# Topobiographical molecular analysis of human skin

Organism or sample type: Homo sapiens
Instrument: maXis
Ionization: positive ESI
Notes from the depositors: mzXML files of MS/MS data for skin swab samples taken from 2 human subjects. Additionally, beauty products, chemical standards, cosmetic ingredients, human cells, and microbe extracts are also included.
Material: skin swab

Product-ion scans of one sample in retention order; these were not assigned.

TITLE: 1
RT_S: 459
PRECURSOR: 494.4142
MZ,intensity
121.0279,5
125.0938,6
134.0877,5
143.1061,13
145.1033,5
149.1314,5
152.9847,5
175.1422,5
177.1660,9
191.1773,6
195.1250,5
203.1775,5
209.1550,5
210.1840,9
239.1499,8
245.2340,5
252.1835,5
259.2455,5
261.1889,5
275.2340,5
283.2630,100
284.2668,29
285.2733,7
381.2794,7
446.2948,6
457.3645,6
471.1902,18
472.1993,7
474.2031,5
477.3773,24
478.3724,8
478.4380,5
479.4008,7
491.3838,6
491.4529,5
492.3612,10

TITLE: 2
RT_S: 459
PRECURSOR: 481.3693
MZ,intensity
97.0646,6
161.1264,5
163.0780,6
189.9313,5
223.0651,5
227.1157,5
237.1250,6
283.2605,5
284.2652,6
285.2784,5
292.8192,5
293.1085,5
295.1201,6
310.2797,5
329.2191,5
378.2877,4
379.2504,5
387.2099,4
393.3145,10
402.2941,5
414.1315,5
421.2837,5
427.3647,4
431.3498,5
441.2247,6
442.2286,6
445.3573,6
460.3265,5
461.3210,6
476.5569,5
479.3469,26
481.3627,100

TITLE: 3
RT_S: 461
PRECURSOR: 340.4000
MZ,intensity
101.0615,21
105.0338,56
109.0978,27
149.1289,26
163.0770,100
175.1132,22
263.2719,21
265.2530,22
298.0646,21
338.1031,51

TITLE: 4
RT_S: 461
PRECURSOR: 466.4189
MZ,intensity
111.1152,4
125.1302,5
127.1488,5
131.0954,5
133.0874,22
141.1612,6
151.1044,5
171.1318,6
177.1125,12
195.1179,4
208.1297,5
211.2448,8
221.1408,5
239.1492,45
240.1505,5
256.2769,5
267.1441,5
299.2938,11
335.2235,4
343.3163,9
348.7268,4
380.1840,5
400.4777,5
446.3685,4
449.3827,100
450.3911,29
451.3876,13
466.4147,11

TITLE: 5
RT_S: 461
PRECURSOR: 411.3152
MZ,intensity
107.0693,58
140.0834,53
145.1019,65
159.1138,49
160.0858,51
173.1534,44
177.0889,40
177.1157,51
187.0272,74
251.0389,51
252.0475,53
256.9776,65
273.0358,42
295.8993,51
299.2328,53
317.3035,100
393.2846,35
394.3424,56

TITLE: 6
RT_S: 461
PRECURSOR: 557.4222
MZ,intensity
111.0732,13
117.1122,11
117.9550,11
133.0869,35
177.1090,18
221.1392,26
223.0602,31
225.0447,13
227.1622,10
267.0013,17
268.9963,11
281.0489,18
286.0058,13
299.0630,17
305.1530,11
333.1918,12
355.0703,35
371.1030,45
372.1021,25
373.0926,17
520.3201,14
538.4319,11
548.8958,100
549.3977,64
549.9046,15
550.1919,11
550.8870,11
551.3796,22
551.8871,12
552.3719,10
554.4611,38
555.2795,10
555.3800,20
555.4641,34

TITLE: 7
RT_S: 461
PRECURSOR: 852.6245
MZ,intensity
105.0331,24
137.9923,22
173.1535,64
199.1668,29
231.1954,31
273.8965,32
328.8908,22
344.2047,20
368.2045,23
386.3687,20
395.3024,21
451.9616,22
458.3538,21
467.2583,20
477.8249,22
481.3472,20
487.3284,23
507.3188,23
509.3448,23
540.3361,22
543.9515,27
550.3831,22
590.4625,20
598.2175,25
600.1982,25
679.4182,20
738.5112,23
789.9700,27
802.4295,21
808.9984,24
825.5261,21
836.5704,23
848.6590,100
849.5356,23
849.6650,52
850.6495,43

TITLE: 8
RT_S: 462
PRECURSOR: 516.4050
MZ,intensity
105.0657,38
121.1001,38
133.0856,49
134.0874,42
145.1187,43
177.0934,96
178.0967,55
199.1214,42
203.1293,45
207.1418,40
211.1696,36
215.1637,40
226.9149,36
279.2394,36
283.2011,43
285.1743,42
285.2011,38
297.2072,40
301.2067,75
313.2811,43
337.1081,42
348.2220,49
349.2208,36
356.3080,47
361.2374,40
398.2726,55
399.2771,36
413.1933,42
419.2571,38
423.3542,36
431.1746,42
434.1810,43
455.3132,38
456.3199,74
513.3569,100
514.6758,53

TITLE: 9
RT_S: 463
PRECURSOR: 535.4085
MZ,intensity
102.0684,8
117.0886,7
133.0855,10
221.1324,7
249.1535,9
254.1396,9
267.0048,7
295.6897,9
301.2345,7
313.3025,7
317.7132,9
333.1899,8
340.2256,7
364.2897,9
364.7794,7
377.2207,9
406.2678,7
414.7635,14
418.2363,8
493.3391,12
515.3372,8
517.2231,7
526.8865,89
527.3906,100
527.8943,32
528.4744,7
529.3680,27
529.8680,11
532.3618,7
533.4026,8

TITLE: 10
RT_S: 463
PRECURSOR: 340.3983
MZ,intensity
163.0775,7
175.1501,3
180.8876,3
181.1711,3
185.0126,3
199.1342,3
235.2074,3
300.2312,4
307.2197,3
322.3296,4
338.1086,12
340.3934,100

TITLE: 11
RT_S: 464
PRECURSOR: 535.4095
MZ,intensity
102.0714,13
131.0954,14
132.0875,11
133.0865,11
141.1160,12
144.0812,13
177.1108,11
178.0060,12
185.1181,11
213.1069,11
217.1221,11
232.1304,12
233.1477,16
243.1584,12
261.1055,12
274.1830,11
280.2571,11
283.1535,11
290.8054,12
297.1251,12
298.1609,12
341.7801,12
361.7328,12
363.7885,11
366.7641,11
396.3034,12
414.7695,11
415.2636,11
465.2709,14
509.8837,12
526.5428,11
526.8874,100
527.3915,46
527.8916,30
529.3680,46
529.8704,12

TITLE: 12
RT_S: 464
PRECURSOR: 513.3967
MZ,intensity
113.0622,9
116.0840,8
133.0872,17
134.0898,7
177.0875,12
177.1104,11
254.1386,7
287.1693,7
297.2314,8
333.1905,10
371.2631,10
384.7413,10
393.2418,7
397.2727,7
398.2753,11
465.2538,7
493.4017,8
496.3658,11
499.3513,7
504.8767,100
505.3769,65
505.8769,41
507.3536,27
507.8553,18
508.3544,9
508.8517,8
509.1119,7
510.3810,10
511.3008,10
511.3301,9
511.3613,7

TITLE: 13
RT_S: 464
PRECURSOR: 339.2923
MZ,intensity
98.9758,4
142.9784,4
189.1650,5
195.1841,4
207.0013,4
213.0779,5
261.0927,4
269.1139,4
282.2243,4
315.8413,4
337.1012,51
339.2875,100

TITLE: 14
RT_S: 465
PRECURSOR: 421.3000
MZ,intensity
109.1041,24
133.0855,59
141.1655,26
147.1158,21
149.0221,25
151.0873,21
173.1403,23
174.9922,26
177.1059,59
178.1199,26
195.1230,98
196.1255,29
199.1480,23
227.1906,25
230.0553,22
237.1137,23
237.1688,21
252.0803,25
259.0598,23
276.2541,21
299.2878,22
314.2883,21
339.1809,31
342.0687,24
342.1974,22
354.2058,23
361.3264,16
381.2015,37
381.3038,19
401.2061,25
403.0839,21
405.3644,100
406.3593,30
419.1350,27
419.2856,21
419.3141,36

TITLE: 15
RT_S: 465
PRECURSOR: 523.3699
MZ,intensity
95.0860,13
109.1041,10
125.0569,11
131.0863,10
137.1388,9
143.1075,16
147.1171,10
159.1188,10
176.1091,9
187.1767,12
189.0965,12
189.1621,9
209.1607,11
211.0938,100
257.2517,16
258.2444,15
267.1145,19
270.2433,10
309.2768,29
313.2734,55
314.2808,18
315.2843,11
327.2092,10
335.2520,14
406.7565,9
423.3583,9
437.2769,11
481.3254,13
485.3860,9
489.3606,9
503.3412,9
515.3480,9
520.3968,13
521.2155,30
521.3411,17
521.4308,17

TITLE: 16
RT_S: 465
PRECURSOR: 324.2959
MZ,intensity
95.0857,9
109.0986,7
111.0837,9
113.0960,12
115.0783,10
121.1024,10
125.0957,10
129.0931,13
135.1159,7
136.1192,7
137.1295,7
149.1328,25
153.1266,21
154.1327,12
157.1229,18
163.1477,22
164.1523,8
167.1445,9
171.1393,9
177.1645,10
185.1501,16
191.1806,14
192.1819,13
205.1956,9
209.1906,12
213.1838,11
223.2056,8
227.1991,8
247.2415,44
248.2471,17
265.2526,100
266.2543,17
267.2645,7
283.2622,20
284.2680,10
284.2971,14

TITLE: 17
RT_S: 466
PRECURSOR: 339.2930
MZ,intensity
105.0360,9
146.9976,7
177.0919,7
189.0006,6
197.0800,7
199.0280,8
223.0947,12
231.0817,8
248.2409,8
321.3187,9
337.1057,100
337.2358,7

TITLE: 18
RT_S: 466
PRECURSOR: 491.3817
MZ,intensity
102.0713,8
109.0625,6
125.0969,8
133.0856,22
141.1088,6
173.1351,6
175.1368,7
177.0960,7
195.0978,6
213.1125,6
213.1590,6
219.2105,6
221.1349,8
232.1846,8
265.1591,6
276.1516,7
289.7348,6
307.1082,8
341.7745,7
351.8748,6
362.7277,6
370.7305,10
371.2474,6
373.7232,7
427.3549,9
441.3709,6
453.3362,6
482.5299,7
482.8591,100
483.3639,34
483.8635,24
484.3590,7
485.3364,36
485.8389,13
486.3413,11
489.3629,10

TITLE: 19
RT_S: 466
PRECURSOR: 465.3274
MZ,intensity
109.1020,34
113.0262,32
114.9812,31
124.1226,35
135.1161,42
139.0733,39
141.0002,34
153.0535,44
161.1036,37
168.1436,32
184.9881,35
210.1106,42
227.0197,32
241.0701,34
265.2563,39
269.2017,32
327.3602,32
331.3145,37
336.1772,34
337.1804,37
340.2106,37
355.1980,56
383.3058,100
384.3177,32
401.3136,32
407.3236,92
408.3292,45
421.3484,50
423.2846,32
427.1563,35
449.3870,37
451.3658,39
461.2952,39
462.3238,32
463.3036,45
463.3700,66

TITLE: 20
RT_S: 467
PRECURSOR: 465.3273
MZ,intensity
97.1038,17
109.1056,9
111.1215,8
133.0883,16
144.0792,9
153.0543,9
154.1303,10
166.0851,11
169.1946,10
177.1117,9
183.2186,8
186.1229,9
188.1052,8
190.0547,10
193.1285,8
199.1267,8
209.1119,8
211.1090,8
217.0723,8
221.1380,9
265.1592,9
295.6772,8
321.2133,8
336.1765,8
339.2240,12
348.7170,8
354.1797,10
359.1987,8
375.1998,10
383.3153,18
407.3272,100
408.3293,30
427.3082,9
431.3495,9
437.2106,8
449.3815,13

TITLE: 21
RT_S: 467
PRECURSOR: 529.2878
MZ,intensity
92.0559,58
119.0827,58
124.0451,50
128.0809,48
141.1160,55
142.9398,58
153.1667,52
164.1130,48
193.1530,50
206.1297,55
213.1126,60
227.1577,50
229.1517,58
232.1196,60
251.1942,52
279.2296,50
287.2005,50
288.2021,50
295.1475,50
297.1216,50
305.2031,75
329.2083,48
331.2121,55
335.0780,52
371.2658,100
384.3082,88
385.2012,48
396.9962,48
405.3024,50
419.3264,50
429.2695,52
431.2829,58
437.3412,55
466.3134,50
526.3830,72
527.3777,98

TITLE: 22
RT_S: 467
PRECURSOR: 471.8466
MZ,intensity
102.0673,12
137.1342,10
146.0975,12
177.1158,11
215.1229,17
221.1363,12
243.1535,10
245.1496,10
265.1625,10
270.2957,10
285.2470,17
300.2276,10
314.3051,10
333.2034,14
340.2064,25
351.7003,16
437.3198,20
440.3340,12
449.8003,10
452.2619,11
454.3451,11
455.3621,11
460.8469,91
461.3463,65
461.8533,33
463.3260,100
463.8267,45
464.3226,16
464.8533,14
469.3576,73
469.8628,43

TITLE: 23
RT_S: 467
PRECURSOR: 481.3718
MZ,intensity
141.1207,14
190.1636,16
195.1209,32
214.1675,19
223.0622,16
227.1326,19
239.1509,13
307.2091,15
312.1737,16
339.2213,20
366.2806,14
397.3084,10
403.1519,15
403.3643,10
405.3625,15
422.2996,15
423.3666,15
429.2777,14
435.3626,13
439.1196,10
440.1407,12
441.1168,12
453.2179,19
463.3893,11
464.3706,15
465.3351,15
467.4046,14
479.3347,100
479.5149,11

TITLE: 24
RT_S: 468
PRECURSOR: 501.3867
MZ,intensity
97.1018,11
135.0491,8
158.9909,8
163.1084,9
169.0834,8
189.1103,23
195.1221,38
207.0269,10
215.1811,9
227.1282,100
228.1311,13
229.1305,8
236.0678,8
239.2338,8
242.0960,9
243.1244,15
245.1399,61
246.1420,19
266.2610,10
291.2088,9
300.7962,9
309.3173,9
313.2729,88
315.2782,8
383.3927,9
385.2362,13
405.3600,12
406.3605,15
422.3809,22
441.2588,8
483.3694,39
484.3789,25
498.3666,18
499.2726,14
499.3648,10
499.4076,16

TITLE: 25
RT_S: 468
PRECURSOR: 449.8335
MZ,intensity
133.0860,31
169.1971,12
233.1596,9
243.1529,9
318.1946,9
329.1828,27
340.2216,9
357.3333,13
366.7715,9
390.7697,10
408.3903,11
415.1597,9
428.4148,9
430.8195,9
433.2092,9
438.8356,78
438.8915,11
439.3369,21
439.3748,10
439.8321,28
441.3129,100
441.3920,10
441.8135,50
442.3154,16
442.8233,24
447.3498,22
449.8283,64

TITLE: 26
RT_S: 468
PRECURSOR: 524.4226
MZ,intensity
95.0866,14
107.0887,12
119.0826,14
123.0793,14
127.1129,23
129.0772,12
133.1016,12
135.1254,13
136.0305,13
149.1168,16
149.1337,14
158.1247,13
161.1391,11
163.1508,14
194.1548,13
197.1303,12
211.0973,12
257.2621,10
258.2436,13
283.1791,20
303.2182,15
325.2198,12
373.3383,12
415.2812,13
429.2611,12
437.3310,14
479.3958,26
480.3798,12
481.2384,10
489.3503,10
508.4389,12
517.8921,13
521.3417,100
521.3909,18
522.2177,35
522.3388,47

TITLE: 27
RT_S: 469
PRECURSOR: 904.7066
MZ,intensity
115.1107,39
131.0885,16
173.1554,100
174.1568,17
177.1131,26
199.1284,16
227.1396,18
231.1947,62
232.2019,20
233.0413,16
233.1734,16
244.1668,16
249.1564,20
249.2024,26
250.2151,22
267.1766,17
289.2341,46
290.2436,26
291.2156,21
332.2489,16
347.2878,19
383.3087,50
405.3078,17
424.3325,17
440.2671,19
463.2660,34
485.2435,57
530.3038,16
573.3131,17
721.9908,16
837.6021,22
887.6667,20
888.6537,18
899.5408,16
900.5833,31
902.6462,22

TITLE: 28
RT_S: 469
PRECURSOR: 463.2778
MZ,intensity
109.0999,4
336.1779,4
383.3132,100
384.3152,24
385.3208,6

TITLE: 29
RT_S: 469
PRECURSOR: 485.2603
MZ,intensity
96.0877,8
107.0846,12
111.0795,7
123.1191,9
142.9403,17
151.0311,8
171.1059,14
173.1063,7
173.1534,7
177.1633,8
189.1075,8
195.1216,13
196.1239,7
203.1803,7
225.1514,8
239.2398,7
311.3136,7
339.2822,7
343.1801,7
381.2818,7
393.3480,6
405.2983,12
427.3606,5
440.3881,8
445.3586,6
446.3661,11
448.1404,8
453.3381,8
464.3791,8
465.3634,7
465.8026,7
482.3687,46
483.2305,9
483.3138,5
483.3702,100
483.5741,5

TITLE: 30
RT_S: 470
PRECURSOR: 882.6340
MZ,intensity
95.0517,19
109.1020,24
111.0460,19
111.0795,20
115.1143,19
147.1230,17
172.9756,19
173.1542,65
188.1463,20
203.1463,17
231.1960,28
233.1809,17
239.0863,20
285.1709,19
295.1508,21
326.1743,19
340.4124,17
347.2804,17
363.2050,19
402.3698,17
406.2956,36
459.2010,18
479.2410,30
485.2524,100
486.2564,57
486.3085,19
487.2538,33
499.2060,18
524.2503,20
524.3564,19
556.2804,18
878.6693,50
879.4756,37
879.5586,25
879.6666,34
880.5195,20

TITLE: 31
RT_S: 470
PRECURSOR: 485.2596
MZ,intensity
95.0838,6
99.0431,5
107.0883,6
125.0947,10
142.9376,14
154.1673,5
171.1052,13
175.0106,6
189.1123,8
195.1247,10
196.1201,6
197.2309,6
209.1205,7
221.2338,5
227.1308,11
243.1210,7
299.2638,6
323.2181,6
332.2200,5
335.2599,6
337.2724,5
339.2870,5
358.2170,5
367.1905,5
383.2990,5
406.2876,5
406.3892,6
442.8281,6
445.3924,5
451.3335,5
462.8637,6
480.7194,5
482.2288,6
482.3701,37
483.3691,100
483.7581,5

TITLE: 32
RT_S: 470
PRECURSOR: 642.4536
MZ,intensity
114.0919,8
129.0536,8
133.0864,16
135.1139,7
141.1089,8
142.1049,8
146.0639,9
153.1347,7
166.1337,7
175.0921,8
178.1067,7
196.0599,8
203.0302,9
203.1463,8
219.1275,8
249.2569,8
269.2116,8
301.2067,8
305.2052,8
307.1882,8
311.2929,100
312.2991,11
315.8553,7
347.2634,10
377.1123,7
425.2791,8
607.4776,12
619.9234,10
631.3162,9
634.4287,11
634.4669,9
634.9277,8
636.8981,8
639.4434,15
640.3648,8
640.4363,10

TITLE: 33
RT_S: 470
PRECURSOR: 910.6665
MZ,intensity
115.1114,22
144.9368,19
157.0939,16
161.0961,16
173.1551,19
185.1207,18
231.1968,16
269.2475,15
281.1797,15
283.2605,23
321.1562,15
326.1779,16
383.3137,19
389.2524,16
447.2974,16
463.2612,15
464.2763,31
465.3258,34
484.2654,15
485.2522,94
485.8812,16
486.2558,41
487.2471,27
502.3649,15
529.2697,17
555.1556,17
563.3904,17
621.4179,16
693.4214,15
719.5463,16
905.6875,21
906.5849,26
906.7031,100
907.7039,48
908.7202,31
909.0793,21

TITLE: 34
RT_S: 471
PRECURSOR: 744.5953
MZ,intensity
115.0708,11
115.1114,18
117.0915,18
133.0861,46
173.1537,33
175.1361,14
177.1121,21
185.1335,24
221.1388,19
231.1966,29
233.1738,22
241.2005,16
265.1669,8
269.7190,22
270.2221,12
272.1980,11
272.7002,17
289.2376,14
301.2143,11
309.1945,9
313.3109,20
347.2763,22
349.2592,8
353.2147,10
357.3403,17
359.2588,11
397.2513,8
405.3153,12
424.3200,11
503.3093,10
504.3007,8
647.4661,21
727.5555,100
728.5564,56
729.5706,19
739.7003,8

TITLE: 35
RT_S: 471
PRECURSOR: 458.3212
MZ,intensity
109.0987,4
133.0872,7
147.1206,5
151.0962,21
161.1390,4
173.1535,8
175.1320,5
187.1441,5
188.1272,5
195.1451,4
232.1936,6
291.2133,6
299.2930,5
313.2726,6
361.3310,100
361.6720,4
362.3368,19
363.3353,5
378.3546,5
425.3762,4
426.3415,6
456.3651,9

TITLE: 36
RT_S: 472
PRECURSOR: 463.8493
MZ,intensity
115.1120,8
117.0907,14
173.1546,23
185.1313,7
214.1600,13
231.1960,9
234.1869,5
243.1759,6
247.2469,4
269.2442,4
272.2001,13
301.2205,5
301.7230,4
362.3302,5
383.3143,100
384.3173,30
424.3401,4
447.1098,5
449.3764,8
452.8515,14
453.3518,7
455.3249,48
455.8268,28
456.3267,8
456.8438,4

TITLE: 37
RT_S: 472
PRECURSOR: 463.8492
MZ,intensity
115.1129,41
117.0899,12
173.1543,53
185.1365,16
214.1578,36
231.1980,21
233.1748,19
234.1786,8
243.1758,31
251.1883,10
272.1979,17
273.1853,9
289.2387,14
301.7192,9
330.2366,13
359.2676,8
383.3143,100
384.3141,25
405.3127,9
452.8488,63
453.3524,27
453.8519,9
455.3281,91
455.8287,55
456.3335,17
456.8319,12
461.3674,13
461.8673,8

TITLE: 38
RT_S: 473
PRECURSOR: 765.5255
MZ,intensity
115.1156,100
126.0638,88
184.0726,76
187.1496,88
197.1526,80
203.1633,96
223.1987,80
233.1713,92
287.1822,88
291.2088,88
337.1071,76
338.7381,96
365.1247,84
373.2229,76
416.2582,80
425.3200,84
617.4112,88
641.3965,84
669.7743,76
726.4958,76
755.9124,96
763.0056,72
763.0545,84
763.4965,72

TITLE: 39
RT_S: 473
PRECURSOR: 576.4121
MZ,intensity
133.0872,5
155.0678,5
197.0410,4
284.3020,4
311.2956,100
312.2972,26
313.2952,7
359.7237,5
365.1484,5
375.2051,6
395.7967,5
474.0818,4
497.2002,5
567.8873,34
568.3892,17
570.3644,16
570.8690,6
573.2798,7
574.4388,11
576.4038,76

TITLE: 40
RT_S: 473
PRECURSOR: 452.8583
MZ,intensity
115.1129,47
117.0902,28
173.1538,100
175.1344,25
185.1361,10
214.1539,32
231.1949,29
233.1738,22
241.2037,17
243.1796,16
269.7220,14
270.2216,14
272.1960,13
289.2363,27
290.2387,11
291.2138,15
298.7406,12
301.2181,13
347.2770,13
365.2859,10
407.2942,11
429.2755,15
433.3535,9
444.3376,16
450.3223,18
